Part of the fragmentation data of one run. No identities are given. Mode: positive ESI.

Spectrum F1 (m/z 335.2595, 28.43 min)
72.9372,14
83.0927,10
91.0564,10
99.0430,21
149.0239,100
149.0357,19
165.0706,27
199.1264,34
200.1402,56
260.8823,34

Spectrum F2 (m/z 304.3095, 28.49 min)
55.9360,6
69.0733,3
127.8645,2
128.8670,23
172.8656,19
304.3138,100

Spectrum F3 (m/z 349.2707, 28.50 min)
67.0557,4
91.0575,57
91.0707,15
149.0177,6
149.0264,3
349.2680,100

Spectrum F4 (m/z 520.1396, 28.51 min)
147.0618,34
207.0204,23
281.0518,83
282.0518,100
326.9600,45
327.9582,26
342.0184,29
503.1223,15
504.1041,25
504.1136,15

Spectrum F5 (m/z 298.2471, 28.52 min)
74.0453,10
180.0043,11
190.9985,33
192.0042,17
203.9971,17
249.9907,72
266.0141,19
266.0250,10
282.0395,27
282.0508,100

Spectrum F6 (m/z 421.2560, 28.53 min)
98.9832,100

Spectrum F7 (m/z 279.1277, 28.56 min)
57.0736,3
65.0418,4
93.0336,4
121.0283,12
149.0227,100
173.0498,2
201.0461,17

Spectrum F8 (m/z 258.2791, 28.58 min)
56.9692,4
57.0697,2
57.0750,5
71.9575,3
84.9605,7
113.9641,6
156.8884,12
217.0441,12
258.2763,100

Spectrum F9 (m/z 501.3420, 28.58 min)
57.0349,9
57.0729,21
133.0674,100
149.0840,35
151.0680,10
151.0801,47
189.1320,67
207.1280,64
245.1924,32
279.2005,14

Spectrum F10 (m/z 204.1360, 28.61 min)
84.0428,5
86.0957,27
86.1039,11
131.0726,20
145.0672,7
188.1059,100

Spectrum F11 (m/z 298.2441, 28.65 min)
73.0508,12
148.1152,3
191.9964,27
203.0006,10
206.0122,10
249.9790,27
249.9902,23
266.0144,24
281.0438,4
282.0504,100

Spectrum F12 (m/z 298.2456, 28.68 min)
74.0491,9
191.0044,12
192.0008,7
192.0077,11
203.9942,9
206.0207,17
248.9748,14
249.9899,79
266.0207,58
282.0492,100

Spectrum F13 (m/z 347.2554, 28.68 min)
57.0725,4
84.9573,4
95.0957,9
98.9748,5
98.9944,14
140.8936,17
201.0380,47
246.8603,7
347.2517,100

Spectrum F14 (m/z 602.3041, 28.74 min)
331.1952,1
387.2405,2
403.2372,2
403.2597,2
403.2758,2
404.2451,11
404.2619,11
446.2907,3
512.2671,9
602.3064,100

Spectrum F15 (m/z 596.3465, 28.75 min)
73.0463,4
123.0035,5
149.1327,11
163.1111,16
201.1570,5
219.1736,16
237.1461,5
282.0444,8
293.2027,17
365.2680,100

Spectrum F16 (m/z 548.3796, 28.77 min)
149.0779,28
151.1162,13
163.1089,38
177.1256,11
221.1323,18
293.2130,28
365.2414,10
365.2685,100
365.2924,51
531.3694,19

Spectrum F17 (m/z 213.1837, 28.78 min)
55.0575,13
70.0638,5
84.9566,11
140.0519,14
195.0927,8
196.0864,100
197.0886,24
211.1027,25

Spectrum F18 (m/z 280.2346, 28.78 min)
93.0361,8
121.0318,13
122.0308,11
126.9481,6
149.0236,100
150.0276,99
173.0539,3
174.0551,5
201.0460,14
202.0464,32

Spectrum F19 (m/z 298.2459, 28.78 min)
191.0034,10
192.0029,10
202.9954,15
206.0187,9
208.0355,21
249.9915,57
266.0170,35
266.0326,24
280.2390,8
282.0520,100

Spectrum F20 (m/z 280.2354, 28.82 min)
65.0420,9
93.0345,5
94.0370,8
95.0064,7
121.0287,13
149.0247,100
150.0257,87
156.8921,7
201.0454,6
202.0503,28

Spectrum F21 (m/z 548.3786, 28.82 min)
131.0763,15
149.0763,14
151.1130,7
163.1027,9
163.1136,12
219.1693,22
219.1820,13
221.1428,9
365.2417,11
365.2677,100

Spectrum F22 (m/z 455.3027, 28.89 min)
203.0549,5
297.1198,23
317.1869,6
365.2620,100
365.2835,19
409.0599,7
414.2052,21
414.2669,69
427.0412,21
455.3000,22

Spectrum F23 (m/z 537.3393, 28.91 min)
147.0687,6
207.0361,4
259.1208,18
266.0133,5
281.0526,36
282.0547,44
326.9681,9
416.0165,15
504.1262,11
537.3458,100

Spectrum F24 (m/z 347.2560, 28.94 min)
56.9633,35
98.9755,19
156.8856,12
201.0458,100
246.8634,59
279.0941,63

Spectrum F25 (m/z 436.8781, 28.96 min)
98.9846,100
210.9478,80
212.9419,22
324.9133,91
436.8731,10

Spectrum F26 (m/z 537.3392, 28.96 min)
147.0647,4
259.1150,12
281.0504,16
282.0503,18
301.1635,5
326.9633,3
327.9660,6
415.0246,3
416.0239,4
537.3369,100

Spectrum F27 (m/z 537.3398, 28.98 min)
259.1143,21
266.0254,9
281.0460,19
281.0604,11
282.0515,27
327.9756,5
342.0022,7
416.0228,6
504.1020,10
537.3385,100

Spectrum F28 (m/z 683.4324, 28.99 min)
259.1042,1
299.1891,3
405.2121,18
447.2569,10
683.4243,100

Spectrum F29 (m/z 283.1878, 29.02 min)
69.0728,15
72.9369,10
73.0482,6
84.9613,13
172.8598,37
200.8615,30
207.0318,34
213.8925,17
241.8781,14
283.1884,100

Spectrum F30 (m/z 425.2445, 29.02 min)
197.0392,9
249.0708,18
253.0990,23
307.1427,9
319.1419,26
323.1742,25
337.1687,12
355.1696,14
407.2146,16
425.2415,100

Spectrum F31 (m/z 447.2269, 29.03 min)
73.0492,3
149.0222,13
207.0331,2
326.9850,5
340.9966,3
341.0130,2
342.0293,3
343.0110,19
365.1534,7
447.2226,100

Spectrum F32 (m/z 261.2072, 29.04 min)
71.0840,14
80.9493,15
84.9581,99
98.0546,8
117.9379,27
127.8787,28
127.8854,9
141.9590,49
199.1721,100
201.8833,47

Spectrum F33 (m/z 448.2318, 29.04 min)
149.0245,100
150.0254,22
158.9270,11

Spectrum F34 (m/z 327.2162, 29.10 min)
80.9743,12
98.9841,100
152.0626,29
153.0702,13
168.0563,14
215.0232,25
228.0935,10
233.0375,11
251.0456,16
327.2131,21

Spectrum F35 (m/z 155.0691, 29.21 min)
51.9433,24
55.9359,19
56.9654,16
65.0416,14
67.0544,31
67.9377,72
72.9392,24
81.0713,100
85.9508,52
113.9611,27

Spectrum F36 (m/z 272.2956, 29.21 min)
71.0874,16
84.9544,18
98.9754,19
121.9910,16
156.8852,43
168.0785,19
198.0886,32
230.8941,22
254.2507,31
272.2921,100

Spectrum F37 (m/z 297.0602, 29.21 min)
73.0486,8
116.0529,8
148.0265,9
179.0023,9
190.9997,21
205.0240,7
207.0319,16
248.9876,55
265.0196,54
281.0478,100

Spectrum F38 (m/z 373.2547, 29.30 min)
73.0489,31
75.0443,13
178.9639,9
250.9808,10
252.9678,52
267.0074,25
268.0013,17
268.9946,100
283.0469,23
357.0724,43

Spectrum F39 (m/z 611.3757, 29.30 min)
221.0845,4
266.9977,8
267.9991,6
355.0469,4
355.0681,8
356.0509,4
356.0719,21
401.9904,4
578.1262,4
611.3813,100

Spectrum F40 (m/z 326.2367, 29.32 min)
55.0571,8
59.0529,30
91.0564,10
97.9687,13
117.0973,5
190.9647,14
269.0049,17
279.8662,17
326.2398,100

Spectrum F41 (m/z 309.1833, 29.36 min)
91.0565,20
115.8631,20
123.0456,19
151.0747,24
165.0910,16
166.0219,16
191.0258,27
193.1223,100
221.8597,43
291.1960,21

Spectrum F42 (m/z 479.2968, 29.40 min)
149.0252,100
160.1098,35
200.1229,19
207.0363,10
217.0673,20
223.0715,41
337.1140,38
360.8033,52
380.1901,40

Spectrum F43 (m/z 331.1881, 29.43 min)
56.9656,8
80.9746,10
98.9843,100
113.0562,9
139.0566,15
141.0752,10
176.9907,11
224.9386,8
313.0203,15
313.0462,28

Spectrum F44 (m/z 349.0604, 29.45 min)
84.9633,11
91.0539,100
110.9719,6
111.0425,9
149.0208,10
169.0105,19
182.9228,8
191.0233,8
266.8578,5
290.0826,5

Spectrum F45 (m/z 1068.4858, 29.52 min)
155.0698,18
241.1077,20
259.1262,3
327.1466,5
345.1631,4
413.1895,4
431.1933,7
517.2510,11
603.2565,7
1068.4858,100

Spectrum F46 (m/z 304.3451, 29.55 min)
58.0681,19
65.0409,7
91.0555,100
212.2372,76

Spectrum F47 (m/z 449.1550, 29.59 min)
82.9480,5
171.0966,7
225.0425,5
283.1137,3
341.0543,23
343.0392,9
365.0904,10
367.0907,29
408.1230,100
426.1432,17

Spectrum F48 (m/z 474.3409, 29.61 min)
147.0983,51
163.1127,15
219.1672,9
222.9717,5
293.2096,14
351.1336,100
365.2688,93
392.1577,16

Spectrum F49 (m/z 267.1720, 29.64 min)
56.9673,4
80.9746,12
98.9847,100
105.0358,9
133.0731,9
149.0615,7
156.8820,10
184.8890,30
197.1174,10

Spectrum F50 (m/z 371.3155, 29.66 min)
73.0480,27
111.0468,5
207.0312,8
222.9362,10
248.9875,17
250.9663,48
265.0220,21
266.9996,100
281.0479,16
355.0718,35

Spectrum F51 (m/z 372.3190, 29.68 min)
73.0478,31
206.9982,9
208.0300,14
223.9388,13
248.9898,11
251.9712,35
267.0020,33
267.9993,100
282.0554,30
356.0619,65

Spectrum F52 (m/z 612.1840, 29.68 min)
221.0769,63
266.9994,70
282.0541,29
283.0480,23
355.0512,19
355.0673,19
356.0731,74
357.0600,100
401.9757,21
612.1808,72

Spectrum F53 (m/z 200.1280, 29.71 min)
55.0587,26
55.9375,29
71.9313,30
72.9387,43
84.0847,100
96.9599,44
112.9616,19
126.0917,20
182.1114,24
200.1254,33

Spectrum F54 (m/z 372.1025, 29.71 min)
73.0485,36
222.9332,14
249.9852,11
250.9663,45
251.9675,54
266.9998,42
267.9996,100
281.0475,17
356.0659,61
372.1074,11

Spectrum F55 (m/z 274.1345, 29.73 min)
77.0403,8
88.0798,11
128.0613,6
141.0082,5
171.0393,9
173.0486,3
173.0607,5
201.0485,100
256.2576,15
256.2805,4

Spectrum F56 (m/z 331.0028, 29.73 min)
98.9846,100
230.8859,10
313.0361,18

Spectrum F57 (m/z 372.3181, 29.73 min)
73.0491,31
133.0107,20
248.9876,18
250.9705,30
251.9682,55
267.0017,53
267.9992,100
282.0562,35
356.0536,20
356.0742,39

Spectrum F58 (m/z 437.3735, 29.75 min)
67.0568,25
93.0729,15
95.0869,15
107.0886,21
357.3116,43
384.3221,50
385.3062,100
402.3387,15
403.3248,25
437.3781,32

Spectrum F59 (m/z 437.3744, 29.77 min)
81.0729,11
135.1225,20
149.1279,41
385.3057,100
402.3295,85
403.3038,51
403.3392,68

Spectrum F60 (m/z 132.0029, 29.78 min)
55.9365,18
56.0534,16
57.0582,15
60.9891,36
62.9295,25
62.9847,100
69.0708,55
72.9380,35
86.0986,81
90.9040,36

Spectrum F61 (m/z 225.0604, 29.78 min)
57.0753,6
66.0402,6
109.0682,4
152.0634,9
166.9814,22
168.0706,5
182.0829,8
192.9971,100
208.0335,5
209.0306,83

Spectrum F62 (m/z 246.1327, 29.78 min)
57.0731,11
84.0765,10
121.0658,28
156.0968,23
156.1021,14
168.0999,9
201.0332,31
218.1738,16
228.1262,25
246.1298,100

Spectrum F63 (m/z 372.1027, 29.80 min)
73.0493,34
74.0482,12
249.9818,17
250.9688,24
251.9718,36
266.0101,11
267.0020,42
267.9976,100
281.0556,15
356.0682,62

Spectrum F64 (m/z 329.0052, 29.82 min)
80.9783,10
98.9845,100
174.9968,18
242.0602,7

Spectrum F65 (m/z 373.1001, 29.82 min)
73.0491,29
224.9291,18
250.9634,18
250.9821,18
252.9641,37
267.0014,31
269.0004,100
283.0548,13
357.0631,64
357.0812,18

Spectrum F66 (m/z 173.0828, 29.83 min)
55.9347,15
62.9844,38
69.0482,17
71.0615,29
90.9032,100
100.9341,14
103.0332,52
128.9528,38
131.9322,39
173.0852,85

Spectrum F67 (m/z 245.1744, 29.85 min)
56.9673,18
70.0666,96
84.9646,43
87.0461,88
103.0518,21
115.0424,100
120.0800,94
154.0752,71
156.8877,20
172.1105,27

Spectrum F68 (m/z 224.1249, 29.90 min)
134.0137,9
137.9639,9
163.9685,8
164.9920,10
176.9805,13
189.9792,13
191.0096,9
192.0030,100
207.0405,11
208.0327,95

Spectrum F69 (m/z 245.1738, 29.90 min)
55.9376,6
56.9661,6
70.0643,41
72.9361,21
87.0464,100
98.0470,16
115.0430,44
120.0780,36
154.0714,20

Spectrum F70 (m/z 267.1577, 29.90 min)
56.9656,8
98.9700,11
98.9799,11
98.9869,5
105.0362,27
149.0567,39
156.8899,100
184.8818,51

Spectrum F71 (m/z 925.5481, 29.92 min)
327.1856,6
328.1806,4
488.2585,7
696.4124,6
890.4905,13
890.5349,44
925.5452,100

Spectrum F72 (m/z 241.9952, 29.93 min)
56.9429,20
72.9382,54
97.9641,18
97.9750,20
172.8582,100
172.8692,50
200.8570,47
209.0157,19
213.8788,17
228.8618,15

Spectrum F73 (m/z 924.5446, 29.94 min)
177.1071,2
327.1881,2
405.2260,2
459.2480,3
475.2383,2
739.4541,9
785.4449,6
889.4940,22
889.5595,3
924.5430,100

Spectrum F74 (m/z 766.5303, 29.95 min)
73.0652,16
101.0566,6
147.1019,37
203.1235,9
295.1775,14
367.2478,4
437.3132,13
749.4841,50
749.5104,100
766.5307,62

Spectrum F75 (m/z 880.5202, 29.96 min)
105.0672,5
133.0885,10
181.1031,5
399.2093,8
405.2322,10
475.2648,9
741.4152,56
845.4842,100

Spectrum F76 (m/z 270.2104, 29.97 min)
72.0852,9
152.9846,79
180.0614,100
234.0715,65

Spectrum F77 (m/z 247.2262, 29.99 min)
56.9675,14
57.0743,25
71.0880,35
71.9513,19
84.9574,14
97.9659,10
110.9740,38
124.0849,78
140.9846,100
229.2323,15

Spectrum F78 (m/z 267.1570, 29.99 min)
56.9695,18
98.9824,32
105.0282,12
105.0398,12
109.0667,6
142.0684,14
149.0594,48
156.8902,100
184.8855,59
250.9623,18

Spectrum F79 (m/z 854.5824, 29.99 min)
73.0689,4
147.1041,37
335.2669,21
525.3925,19
745.5287,12
837.5253,41
837.5623,46
837.5834,13
854.5884,100

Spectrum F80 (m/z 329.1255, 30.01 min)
80.9709,5
80.9817,8
98.9851,100
152.9854,18
172.8667,20
174.9931,24
227.0634,4

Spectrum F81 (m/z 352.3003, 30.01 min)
57.0716,22
59.0501,69
71.0852,50
282.1657,100

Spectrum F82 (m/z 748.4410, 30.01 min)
105.0692,3
133.0823,5
405.2245,23
609.2834,3
609.3391,10
609.3663,13
713.3649,4
713.3812,4
713.4039,100

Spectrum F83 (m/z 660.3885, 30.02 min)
133.0878,11
249.1205,25
327.1826,4
405.2122,12
405.2302,12
521.2843,53
625.3497,100

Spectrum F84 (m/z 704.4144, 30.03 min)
177.1183,4
405.2147,7
461.2563,6
479.2671,8
565.2989,18
565.3164,7
669.3765,100
704.4197,51

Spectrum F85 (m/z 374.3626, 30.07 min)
70.0697,3
74.0474,3
132.0933,3
132.1039,2
252.9610,17
253.9664,2
268.9978,22
269.9923,13
330.3378,2
374.3619,100

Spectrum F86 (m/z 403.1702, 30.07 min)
71.0524,5
190.9853,57
196.9956,27
197.0045,18
347.1019,100
347.1282,47

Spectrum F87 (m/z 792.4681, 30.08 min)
89.0583,2
177.1164,5
301.1721,9
327.1713,5
405.2008,5
405.2207,13
405.2377,3
653.3749,48
757.4405,100
757.4857,10

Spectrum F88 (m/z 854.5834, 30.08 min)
73.0660,3
147.0959,6
147.1054,15
165.1042,3
247.1865,4
271.1477,6
509.3651,6
745.4897,4
837.5564,100
837.5931,19

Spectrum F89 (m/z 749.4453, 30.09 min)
147.0970,17
149.0779,27
315.0895,17
367.2277,36
406.2367,19
610.3347,31
610.3440,15
714.3885,67
714.4287,100
749.4384,26

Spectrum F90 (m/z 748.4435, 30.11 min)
133.0856,11
223.1046,3
405.2195,25
505.2609,8
505.2802,13
609.3001,15
609.3429,43
713.4030,100
713.4442,8
748.4468,30

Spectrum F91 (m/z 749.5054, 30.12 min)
73.0693,5
133.0863,7
221.1154,9
295.1646,20
610.3375,100
714.4124,56
749.4957,12

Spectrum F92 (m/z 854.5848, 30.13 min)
147.1023,20
271.1484,6
327.2013,9
367.2292,18
745.4945,13
815.4803,18
837.4959,7
837.5546,100
837.6030,12
854.5754,34

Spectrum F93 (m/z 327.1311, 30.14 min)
77.0385,18
80.9736,22
98.9850,100
151.0519,13
152.0601,53
153.0684,11
215.0261,38
229.0925,12
233.0341,22
251.0434,14

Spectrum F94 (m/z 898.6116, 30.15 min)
131.0732,9
147.0984,13
165.0809,5
367.2210,7
367.2291,12
553.3809,9
569.4039,9
881.5804,100
881.6221,6
898.6207,62

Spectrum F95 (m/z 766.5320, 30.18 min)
131.0648,6
147.1080,5
183.0938,2
239.1267,10
437.3080,42
749.4889,31
749.5191,100

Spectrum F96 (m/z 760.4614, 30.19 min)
147.0983,88
225.1199,31
281.0443,46
283.0514,30
419.2375,18
475.2628,38
505.0926,100
651.3807,34
655.6341,34
743.4214,74

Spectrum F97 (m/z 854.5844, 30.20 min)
147.0994,18
203.1315,7
271.1509,15
295.1810,6
367.2335,29
525.3799,18
745.5267,11
837.5474,96
837.5812,54
854.5916,100

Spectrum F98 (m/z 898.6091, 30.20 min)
147.1026,47
295.1885,8
367.2376,14
881.5358,57
881.5712,89
881.6120,100

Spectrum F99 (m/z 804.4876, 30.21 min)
55.0576,4
145.0817,23
147.1012,45
519.3174,100
695.4286,60
787.4314,41
787.4650,55

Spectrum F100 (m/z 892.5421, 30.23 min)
147.1046,4
507.2852,15
859.5206,10
875.5444,20
892.5543,100

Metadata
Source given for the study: vinegar
Mass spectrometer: Agilent 5977B,  TripleTOF5600
Material: commercial vinegar
Dataset: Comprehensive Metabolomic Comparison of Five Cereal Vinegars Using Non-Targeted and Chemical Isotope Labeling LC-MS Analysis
